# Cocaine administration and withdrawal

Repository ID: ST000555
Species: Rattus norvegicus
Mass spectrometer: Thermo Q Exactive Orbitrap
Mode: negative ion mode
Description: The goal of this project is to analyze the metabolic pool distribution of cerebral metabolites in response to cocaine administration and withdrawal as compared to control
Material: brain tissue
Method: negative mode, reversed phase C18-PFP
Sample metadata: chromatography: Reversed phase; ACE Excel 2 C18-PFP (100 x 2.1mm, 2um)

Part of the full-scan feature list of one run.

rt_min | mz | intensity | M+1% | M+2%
5.10 | 245.2 | 1.5e4 | - | -
5.10 | 412.3 | 9.8e3 | - | -
5.10 | 682.2 | 8.1e3 | - | -
5.10 | 891.5 | 8.0e3 | - | -
5.10 | 942.2 | 7.4e3 | - | -
5.10 | 482.3 | 7.1e3 | - | -
5.10 | 861.9 | 6.4e3 | - | -
5.10 | 264.2 | 5.8e3 | - | -
5.10 | 246.2 | 5.8e3 | - | -
5.10 | 487.3 | 5.6e3 | - | -
5.11 | 265.2 | 2.1e4 | - | -
5.11 | 325.3 | 2.0e4 | - | -
5.11 | 382.3 | 1.2e4 | - | -
5.11 | 430.2 | 1.2e4 | - | -
5.11 | 965.3 | 1.1e4 | - | -
5.11 | 738.4 | 9.7e3 | - | -
5.11 | 892.1 | 9.4e3 | - | -
5.11 | 996.0 | 8.7e3 | - | -
5.11 | 609.3 | 8.6e3 | - | -
5.11 | 367.4 | 7.6e3 | - | -
5.11 | 882.2 | 7.5e3 | 81 | -
5.12 | 315.3 | 5.0e4 | - | -
5.12 | 846.8 | 4.7e4 | - | -
5.12 | 301.1 | 2.8e4 | 24 | 28
5.12 | 611.5 | 1.2e4 | - | -
5.12 | 820.3 | 1.0e4 | - | -
5.12 | 431.3 | 9.2e3 | - | -
5.12 | 722.8 | 9.2e3 | - | -
5.12 | 700.4 | 8.2e3 | - | -
5.12 | 378.4 | 8.2e3 | - | -
5.12 | 926.8 | 7.6e3 | - | -
5.12 | 601.5 | 7.2e3 | - | -
5.12 | 426.4 | 7.2e3 | - | -
5.12 | 506.6 | 6.5e3 | - | -
5.12 | 254.3 | 6.3e3 | - | -
5.12 | 428.3 | 5.9e3 | - | -
5.12 | 681.4 | 4.8e4 | 31 | -
5.12 | 463.3 | 2.5e4 | - | -
5.12 | 858.1 | 1.0e4 | - | -
5.12 | 432.3 | 1.0e4 | - | -
